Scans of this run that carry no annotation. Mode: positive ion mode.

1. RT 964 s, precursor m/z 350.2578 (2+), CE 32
(387.2423 1136)
(350.2588 6035)
(322.9511 310)
(313.2046 1181)
(304.9423 460)
(295.1943 1124)
(231.6445 1311)
(231.1431 7197)
(223.0490 2238)
(218.8678 262)
(202.8732 310)
(149.0120 477)
(131.0018 1694)
(112.5301 509)
(112.0282 10000)
(109.1016 206)
(103.0231 394)
(95.0857 465)
(85.1013 435)
(81.0701 220)
(81.0096 210)
(71.0856 699)
(57.0701 786)

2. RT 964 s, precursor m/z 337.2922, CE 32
(290.9621 2155)
(272.9510 1578)
(263.2576 1669)
(220.8842 1568)
(218.8682 3004)
(202.8743 3335)
(201.8632 918)
(99.0630 10000)
(81.0522 1842)
(63.0417 779)

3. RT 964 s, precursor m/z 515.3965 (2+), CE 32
(387.2408 693)
(350.7590 3059)
(350.2577 10000)
(313.2047 721)
(295.1945 483)
(231.6456 728)
(231.1432 4131)
(223.0487 1169)
(149.0117 249)
(131.0017 688)
(112.5298 223)
(112.0282 4934)
(95.0856 291)
(85.1010 211)

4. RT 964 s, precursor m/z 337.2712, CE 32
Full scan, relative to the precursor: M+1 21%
(308.9744 1240)
(290.9625 4304)
(272.9510 2311)
(263.2589 1159)
(258.8673 875)
(227.9011 945)
(220.8822 2034)
(219.8734 1180)
(218.8678 5370)
(202.8736 5350)
(201.8675 1305)
(190.8719 848)
(155.8482 898)
(99.0630 10000)
(81.0522 1968)
(63.0420 1437)

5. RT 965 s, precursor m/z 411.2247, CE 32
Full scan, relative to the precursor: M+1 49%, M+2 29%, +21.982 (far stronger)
(302.8124 385)
(111.9228 382)
(82.9440 364)
(80.9480 10000)

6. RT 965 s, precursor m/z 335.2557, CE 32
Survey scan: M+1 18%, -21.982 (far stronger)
(335.2565 10000)
(303.2224 93)
(303.1453 122)
(288.9721 108)
(200.8778 119)
(149.0264 106)
(91.0549 159)
(80.9483 113)

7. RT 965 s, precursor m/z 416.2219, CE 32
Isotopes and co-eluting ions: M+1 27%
(416.2281 3286)
(384.1992 720)
(370.2335 2153)
(332.2135 1118)
(328.1769 563)
(314.2083 10000)
(314.1304 873)
(313.2063 2900)
(302.7687 844)
(296.1983 4521)
(295.1961 1469)
(252.1482 446)
(163.1093 511)
(146.9731 585)
(144.9569 657)
(131.0012 844)
(129.9709 930)
(128.9644 1013)
(116.9635 504)
(115.9545 905)
(113.9755 841)
(102.9482 742)
(90.9468 1316)
(89.9396 508)
(80.9479 660)
(72.9369 1885)
(71.9292 1174)
(55.9345 1952)

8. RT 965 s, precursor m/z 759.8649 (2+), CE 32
(921.8293 414)
(920.8296 1011)
(918.8244 428)
(759.8633 533)
(757.8652 1876)
(612.8923 575)
(600.8921 774)
(599.8910 3240)
(598.8910 10000)
(597.9009 797)
(596.8975 1454)
(584.8972 823)
(556.8922 487)
(538.8703 544)
(536.8526 442)
(453.9265 1370)
(440.9207 579)
(439.9163 2969)
(437.9198 616)
(435.9212 1077)
(423.8858 527)
(405.8719 1263)
(397.9070 510)
(331.7965 446)
(308.8081 405)
(307.7990 468)
(291.8068 525)
(184.0741 547)

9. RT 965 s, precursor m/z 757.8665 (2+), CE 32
(917.8486 1954)
(916.8440 4119)
(915.8353 920)
(772.8765 654)
(771.8694 1130)
(757.8723 5435)
(755.8725 898)
(743.8671 727)
(626.8963 769)
(612.9097 2593)
(599.8928 3203)
(598.8925 10000)
(597.9042 718)
(596.8966 3542)
(594.8961 2144)
(584.9058 1091)
(536.8624 729)
(453.9266 1045)
(451.9359 692)
(439.9168 2615)
(437.9233 797)
(436.9263 654)
(435.9181 1332)
(433.9287 695)
(405.8708 1454)
(307.8036 854)
(303.8069 709)
(291.8078 976)

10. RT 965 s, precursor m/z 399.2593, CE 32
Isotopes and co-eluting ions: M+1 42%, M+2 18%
(339.3994 358)
(315.2317 379)
(282.0929 416)
(161.0296 10000)
(133.0348 1421)
(92.0431 363)
(82.9441 364)
(80.9479 1104)
(54.9599 321)

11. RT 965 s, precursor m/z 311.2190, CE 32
(309.1494 6007)
(294.9564 3838)
(265.8877 4253)
(228.8866 3256)
(225.0448 10000)
(95.0842 4280)
(91.0572 3061)
(81.0704 2889)
(80.9478 6126)
(72.9376 4253)
(57.0703 3415)

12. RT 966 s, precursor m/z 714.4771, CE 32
(302.7970 10000)
(275.6875 6074)
(253.3577 5591)
(58.3053 5986)
(51.1846 5234)

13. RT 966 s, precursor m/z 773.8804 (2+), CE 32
(1075.8054 1193)
(917.8364 1683)
(916.8362 3713)
(771.8687 1328)
(758.8674 1660)
(757.8650 4541)
(755.8738 1224)
(743.8852 1078)
(626.8931 1151)
(613.9025 1115)
(612.8979 2056)
(610.8698 710)
(599.8920 3518)
(598.8914 10000)
(597.9016 967)
(596.9088 2084)
(594.9005 1316)
(585.9198 938)
(584.9124 2192)
(453.9301 1290)
(440.9221 853)
(439.9145 4541)
(435.9257 1416)
(419.8631 728)
(405.8772 1791)
(308.8135 688)
(307.8035 864)
(291.8071 687)

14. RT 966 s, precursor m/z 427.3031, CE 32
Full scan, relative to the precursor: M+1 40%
(417.8168 1402)
(324.3266 10000)
(302.8022 607)
(301.1433 539)
(265.2715 576)
(264.2655 709)
(240.0335 565)
(188.9435 721)
(184.0745 1034)
(80.9475 570)
(57.0706 550)

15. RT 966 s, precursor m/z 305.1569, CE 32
(305.1588 10000)
(290.9633 1309)
(276.8531 279)
(272.9527 255)
(256.0045 495)
(248.8778 191)
(242.9036 550)
(240.1001 401)
(234.8988 792)
(232.8819 240)
(230.8693 296)
(221.8859 370)
(220.8842 4697)
(219.8744 1429)
(218.8683 3281)
(217.8612 298)
(216.8883 444)
(203.8806 816)
(202.8733 3257)
(201.8649 1151)
(184.0734 264)
(102.9491 261)
(84.9379 400)
(71.0856 205)
(68.9428 233)
(67.9351 1119)
(57.0704 269)
(51.9402 486)

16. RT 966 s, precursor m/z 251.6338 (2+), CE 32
(473.2277 744)
(460.2233 1893)
(459.2191 10000)
(442.2107 1132)
(441.2072 7671)
(228.9812 742)
(220.0155 780)
(219.0159 1012)
(213.9569 1100)
(210.9689 798)
(195.9469 1437)
(195.9111 785)
(192.9589 944)
(191.0227 775)
(180.9275 660)
(175.0215 480)
(173.0104 3167)
(172.9536 2390)
(170.9958 440)
(161.0110 2112)
(155.0027 463)
(154.9419 4531)
(153.0688 856)
(149.0255 667)
(136.9315 4370)
(99.0806 1273)
(98.9847 4260)
(95.0858 511)

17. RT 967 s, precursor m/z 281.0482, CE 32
(281.0477 4191)
(240.0998 6952)
(226.8933 3846)
(222.8948 2720)
(208.8832 5383)
(184.0731 10000)
(180.8885 6161)
(165.0917 4198)
(125.0008 2535)
(123.1169 3207)
(97.1008 4878)
(95.0856 6461)
(83.0853 4465)
(81.0696 6365)
(71.0859 2917)
(69.0700 5952)
(67.0541 2596)
(57.0703 3763)
(55.0551 2752)

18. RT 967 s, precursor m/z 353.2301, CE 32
(313.8286 7593)
(302.8226 10000)

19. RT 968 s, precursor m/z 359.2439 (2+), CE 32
(216.3212 8756)
(115.1484 7077)
(113.9471 10000)
(72.1905 7425)

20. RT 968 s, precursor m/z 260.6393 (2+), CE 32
(478.2295 2123)
(477.2289 8715)
(247.0506 7777)
(246.9545 2241)
(246.0525 7522)
(231.9703 3101)
(228.9385 3294)
(220.8821 6652)
(219.8764 10000)
(218.8688 2889)
(217.0378 2739)
(216.0422 4936)
(213.9598 7402)
(210.9672 1876)
(203.9390 4848)
(203.8811 2051)
(201.8646 3647)
(192.9582 2105)
(185.9279 3454)
(171.1015 1965)
(168.9243 4014)
(154.9417 3974)
(153.0223 2127)
(136.9313 5682)
(109.1012 1853)
(67.9354 2185)
(65.2853 1848)
(65.2791 2129)

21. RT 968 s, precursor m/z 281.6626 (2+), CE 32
(341.2312 1044)
(299.0608 2765)
(286.5761 863)
(250.1777 10000)
(240.0973 916)
(226.8936 1374)
(208.8838 1358)
(184.0745 1285)
(180.8868 1204)
(165.0896 1305)
(157.5381 772)
(135.1182 786)
(134.0957 1071)
(124.9265 688)
(109.1014 1315)
(107.0856 912)
(97.1007 804)
(95.0856 1302)
(83.0857 1506)
(81.0689 946)
(80.9469 845)
(69.0698 846)
(57.0701 2024)

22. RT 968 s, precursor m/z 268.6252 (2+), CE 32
(253.9855 3785)
(240.9624 9920)
(240.0108 3738)
(222.9549 8103)
(214.9142 4223)
(213.9577 9875)
(212.9610 8758)
(211.9612 4472)
(200.8978 9688)
(199.8930 4499)
(195.9469 4310)
(194.9500 5917)
(123.1167 4065)
(109.1015 6247)
(108.9594 9430)
(107.9623 4728)
(106.9443 3553)
(97.1017 3773)
(96.0884 3121)
(95.0859 8272)
(85.1010 3709)
(83.0854 4773)
(81.0702 4973)
(80.9481 10000)
(71.0858 5356)
(69.0703 4702)
(67.0543 4214)
(57.0704 9484)

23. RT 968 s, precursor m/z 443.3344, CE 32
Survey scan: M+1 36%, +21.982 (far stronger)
(443.3286 10000)
(426.8099 395)
(208.8832 315)
(176.9922 1650)
(134.8925 354)
(102.0428 249)
(82.9460 263)
(80.9482 671)

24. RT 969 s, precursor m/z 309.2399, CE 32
(307.1344 3797)
(294.9585 3502)
(277.2160 1188)
(276.9482 1270)
(262.8942 3621)
(236.8819 1448)
(226.8995 1121)
(224.8786 1550)
(222.8961 955)
(221.1552 1126)
(220.8823 1203)
(218.8678 1096)
(209.8854 1205)
(208.8833 10000)
(207.8734 1140)
(206.8688 3175)
(191.8810 1855)
(190.8726 5000)
(102.9495 783)
(84.9379 1616)
(72.9372 5257)
(55.9349 1586)
(52.9485 814)

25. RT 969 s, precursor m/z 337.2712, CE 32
(319.2839 1451)
(308.9789 2959)
(290.9629 2210)
(263.2551 1639)
(258.8653 658)
(242.9085 647)
(220.8844 2858)
(219.8736 1105)
(218.8668 4112)
(208.8841 673)
(203.8806 740)
(202.8728 2621)
(201.8672 1011)
(99.0629 10000)
(81.0522 1596)
(63.0420 1528)

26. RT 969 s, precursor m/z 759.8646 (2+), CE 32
(921.8284 456)
(920.8326 1188)
(919.8536 500)
(918.8277 415)
(757.8671 1901)
(612.8901 555)
(600.8949 688)
(599.8937 3086)
(598.8915 10000)
(597.8973 910)
(596.8981 1654)
(584.9022 772)
(556.8868 382)
(538.8641 446)
(453.9291 1100)
(440.9139 667)
(439.9166 2866)
(437.9197 582)
(435.9213 938)
(423.8850 507)
(405.8733 1143)
(397.9090 463)
(380.7402 403)
(331.8005 457)
(307.8024 579)
(291.8044 527)
(190.9450 384)
(184.0740 762)

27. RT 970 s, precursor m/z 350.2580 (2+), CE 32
(388.2451 303)
(387.2415 1798)
(369.2324 262)
(350.2580 10000)
(331.2160 292)
(314.2076 375)
(313.2746 401)
(313.2038 2839)
(296.1966 248)
(295.1943 1925)
(231.6446 1108)
(231.1431 5366)
(223.0490 1923)
(194.1250 272)
(149.0123 1267)
(131.0017 2529)
(112.0282 3938)
(109.1016 457)
(103.0230 255)
(97.1011 212)
(95.0856 831)
(85.1013 876)
(83.0857 380)
(81.0700 451)
(71.0857 1405)
(69.0700 223)
(67.0546 281)
(57.0702 1697)

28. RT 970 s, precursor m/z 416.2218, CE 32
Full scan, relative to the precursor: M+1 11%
(384.2030 1033)
(370.2307 1814)
(332.2234 988)
(328.1698 1663)
(314.2083 10000)
(313.2054 2632)
(310.1702 949)
(308.1483 802)
(296.1980 4541)
(295.1981 1243)
(177.9673 640)
(165.9680 515)
(151.9764 537)
(145.9769 583)
(133.9655 642)
(131.9874 489)
(131.0017 435)
(129.9717 931)
(128.9642 1044)
(115.9553 768)
(113.9762 948)
(105.9346 530)
(102.9478 494)
(90.9479 1471)
(89.9396 667)
(72.9369 1720)
(71.9293 1054)
(55.9347 1970)

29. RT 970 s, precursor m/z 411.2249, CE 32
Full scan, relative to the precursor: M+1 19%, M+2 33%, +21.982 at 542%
(379.2653 320)
(353.2662 269)
(80.9480 10000)

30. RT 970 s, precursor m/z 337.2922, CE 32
(337.2924 10000)
(319.2833 158)
(263.2552 169)
(218.8662 68)
(202.8754 51)
(99.0629 811)
(81.0522 167)
(63.0419 119)

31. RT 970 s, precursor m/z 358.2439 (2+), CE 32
(459.2411 1826)
(404.2176 1488)
(403.2143 10000)
(402.2172 4016)
(385.2026 1835)
(329.1778 4185)
(328.1804 2017)
(313.2731 2922)
(311.1675 2568)
(310.1695 2052)
(309.1507 1011)
(239.2365 1164)
(239.0217 1633)
(238.0242 1787)
(221.0101 1320)
(164.9845 4551)
(163.9878 1415)
(146.9744 1542)
(123.1170 1015)
(109.1013 2206)
(97.1012 1076)
(95.0856 4087)
(85.1012 3059)
(83.0856 1851)
(81.0700 2288)
(71.0856 4402)
(67.0543 1241)
(57.0701 5356)

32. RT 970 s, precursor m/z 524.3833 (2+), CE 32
(479.2512 3135)
(461.2409 2000)
(406.2144 1686)
(405.2146 4839)
(403.2143 1598)
(388.2036 1100)
(387.2038 2881)
(359.7452 1299)
(359.2441 4089)
(329.1774 1588)
(314.2772 2266)
(314.1698 1068)
(313.2733 10000)
(311.1669 1284)
(241.0215 2391)
(240.1293 2778)
(239.2369 4856)
(208.9953 1196)
(184.0734 1760)
(166.9849 1217)
(164.9845 1015)
(123.1169 1826)
(109.1013 3418)
(97.1013 1666)
(95.0855 5371)
(85.1012 3215)
(83.0855 2551)
(81.0699 2898)

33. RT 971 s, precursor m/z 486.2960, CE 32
(443.2528 10000)
(176.9933 4158)
(156.1009 3228)
(80.9474 1788)

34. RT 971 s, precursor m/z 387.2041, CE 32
(373.2540 2979)
(331.1746 2265)
(313.2078 10000)
(295.1942 5097)
(247.0489 1588)
(233.0331 2472)
(209.0838 6026)
(203.0218 3139)
(201.0435 1496)
(195.0681 2129)
(191.0223 2068)
(189.0057 5954)
(187.0265 3027)
(185.0120 2236)
(181.0522 3877)
(177.0051 2059)
(174.9904 4255)
(173.0114 5568)
(170.9963 2597)
(167.0381 1556)
(158.9960 2310)
(157.0169 1907)
(149.0131 4333)
(148.9753 3139)
(145.0158 2525)
(143.0005 1769)
(131.0014 8977)
(116.9846 2405)

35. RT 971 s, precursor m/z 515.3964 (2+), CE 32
(387.2415 850)
(350.7592 3210)
(350.2578 10000)
(313.2048 562)
(295.1949 1360)
(231.6449 315)
(231.1433 2207)
(223.0495 743)
(131.0017 969)
(112.0281 1140)
(95.0857 246)
(85.1010 220)

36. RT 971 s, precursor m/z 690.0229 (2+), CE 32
(718.4767 550)
(717.4762 1056)
(625.4316 624)
(481.2469 574)
(480.2522 914)
(479.2542 3074)
(462.2395 670)
(461.2393 1650)
(407.2080 623)
(406.2138 1545)
(405.2147 3994)
(388.2025 950)
(387.2041 2400)
(360.2430 2084)
(359.7451 4006)
(359.2444 10000)
(331.2837 552)
(314.2770 1427)
(314.1677 984)
(313.2737 8433)
(313.1718 651)
(241.0212 1411)
(240.1290 1281)
(239.2371 3572)
(209.0826 538)
(123.1170 880)
(109.1011 1372)
(95.0855 1776)

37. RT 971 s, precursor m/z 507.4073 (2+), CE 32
(445.2998 414)
(427.2828 396)
(372.2672 1245)
(371.2645 6445)
(353.2587 248)
(342.7704 3701)
(342.2691 10000)
(333.2499 371)
(315.2376 410)
(313.2744 839)
(297.2259 275)
(279.2152 246)
(239.2365 428)
(223.6546 623)
(223.1543 2654)
(207.0714 1820)
(159.0507 369)
(133.0345 389)
(123.1170 240)
(109.1015 519)
(104.0394 833)
(95.0859 776)
(85.1014 600)
(83.0857 352)
(82.9447 228)
(81.0700 411)
(80.9479 247)
(71.0856 717)

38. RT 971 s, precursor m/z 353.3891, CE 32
(203.2254 5320)
(88.3104 10000)

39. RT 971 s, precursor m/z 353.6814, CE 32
(302.7878 9715)
(88.3212 9092)
(88.3107 10000)

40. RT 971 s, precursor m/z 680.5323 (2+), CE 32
(515.3965 242)
(387.2381 437)
(350.7592 2593)
(350.2576 10000)
(313.2039 547)
(298.3103 6460)
(295.1929 397)
(231.1427 1188)
(223.0492 470)
(131.0014 396)
(112.0283 605)
(102.0912 385)

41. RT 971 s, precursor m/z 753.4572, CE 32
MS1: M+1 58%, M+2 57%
(625.4290 370)
(423.1798 2174)
(422.1852 241)
(405.2144 684)
(387.2047 783)
(385.2035 276)
(329.1820 226)
(313.2736 2335)
(209.0830 218)
(184.9503 10000)
(183.9511 655)
(182.9508 852)
(166.9855 699)
(166.9393 224)
(164.9848 294)

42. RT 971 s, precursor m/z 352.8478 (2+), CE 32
(302.7886 10000)
(273.1117 5177)
(192.7427 5145)
(88.3214 6140)
(88.3109 8589)

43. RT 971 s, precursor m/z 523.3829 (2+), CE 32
(697.4659 842)
(477.2518 1310)
(459.2415 1882)
(404.2180 853)
(403.2144 5513)
(402.2156 2180)
(385.2039 2961)
(359.2474 893)
(358.2461 1693)
(357.7457 2181)
(329.1779 2654)
(314.2778 1219)
(313.2735 10000)
(311.1666 6108)
(310.1688 2192)
(309.1523 1400)
(239.2372 3259)
(239.0229 1056)
(238.6303 1063)
(238.0236 1098)
(164.9846 1095)
(146.9744 1167)
(123.1170 995)
(109.1008 1731)
(95.0856 3206)
(85.1015 1918)
(83.0853 1516)
(81.0699 1473)

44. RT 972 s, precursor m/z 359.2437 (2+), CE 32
(479.2486 1810)
(462.2464 1168)
(461.2430 3928)
(406.2151 3271)
(405.2150 10000)
(404.2205 1445)
(403.2175 1420)
(387.2033 3186)
(314.1715 1499)
(313.2744 4497)
(241.0218 4294)
(240.1321 1372)
(239.2386 2537)
(209.0856 1091)
(208.9956 2404)
(166.9856 2546)
(148.9748 1281)
(123.1173 1239)
(109.1011 3416)
(97.1012 1414)
(95.0857 6128)
(85.1013 3740)
(83.0857 2360)
(81.0701 2742)
(71.0856 5898)
(69.0702 1519)
(67.0543 1693)
(57.0702 6636)

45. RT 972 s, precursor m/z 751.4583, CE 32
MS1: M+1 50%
(623.4352 245)
(421.1811 3354)
(420.1802 618)
(403.2117 299)
(389.3868 207)
(385.2075 839)
(329.1780 721)
(313.2752 2224)
(311.1722 418)
(271.0388 218)
(182.9507 10000)
(181.9537 2231)
(164.9855 778)
(164.9409 255)
(163.9870 256)
(146.9746 362)
(134.9294 250)
(120.9146 289)
(80.9488 210)

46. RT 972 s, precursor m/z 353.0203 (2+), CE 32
(302.7994 10000)
(212.3130 5668)
(88.3108 5668)
(79.2161 5609)

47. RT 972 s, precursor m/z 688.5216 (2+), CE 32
(697.4619 2029)
(477.2468 2007)
(476.7825 1599)
(403.2133 4810)
(358.2422 3025)
(357.7427 1742)
(329.1732 3064)
(313.2735 10000)
(311.1663 2952)
(310.1658 1838)
(239.2368 3064)
(159.9004 1693)
(125.8858 1267)
(109.2307 1711)
(95.0852 2395)

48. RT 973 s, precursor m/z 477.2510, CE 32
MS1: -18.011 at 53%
(445.1581 919)
(403.2146 10000)
(329.1797 3108)
(313.2710 1660)
(311.1711 1163)
(309.1468 1203)
(221.0116 1534)
(164.9841 5527)
(149.0607 1976)
(146.9736 1688)
(133.0853 939)
(108.0521 1398)
(107.0494 2290)

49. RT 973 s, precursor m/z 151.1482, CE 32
(136.9898 1844)
(136.9544 205)
(122.9741 1852)
(120.9584 224)
(118.9792 3215)
(108.9585 359)
(107.9508 265)
(106.9640 462)
(106.9431 511)
(104.9635 10000)
(102.9479 1666)
(95.0855 249)
(90.9479 2031)
(89.9401 439)
(88.9685 2135)
(88.9324 757)
(86.9530 1969)
(74.9529 453)
(72.9372 3145)
(56.9426 898)

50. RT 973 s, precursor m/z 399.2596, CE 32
(399.2583 3940)
(333.2514 262)
(315.2422 227)
(313.2752 471)
(279.2195 228)
(161.0296 10000)
(143.0201 435)
(133.0347 1160)
(115.0250 284)
(80.9481 299)

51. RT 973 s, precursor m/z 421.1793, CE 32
(389.2103 606)
(353.2665 1237)
(333.1718 313)
(315.1628 257)
(313.2763 1355)
(211.0805 248)
(191.0016 279)
(182.9506 10000)
(181.9555 381)
(164.9840 885)
(164.9415 429)
(151.0021 476)
(149.0602 302)
(146.9750 446)
(134.9296 252)
(120.9144 285)
(109.1019 212)
(107.0501 412)
(95.0867 241)
(90.9770 470)
(80.9482 251)
(71.0859 386)
(57.0703 229)

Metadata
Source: Homo sapiens
Mass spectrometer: Thermo Q Exactive HF-X Orbitrap
Sample: material: seminal plasma; birth outcome: Live birth; clinical group: normal semen quality; seminal quality: NSQ; chromatography: Reversed phase; Acquity UPLC HSS T3 C18 (100 x 2.1mm, 1.8um)
Project: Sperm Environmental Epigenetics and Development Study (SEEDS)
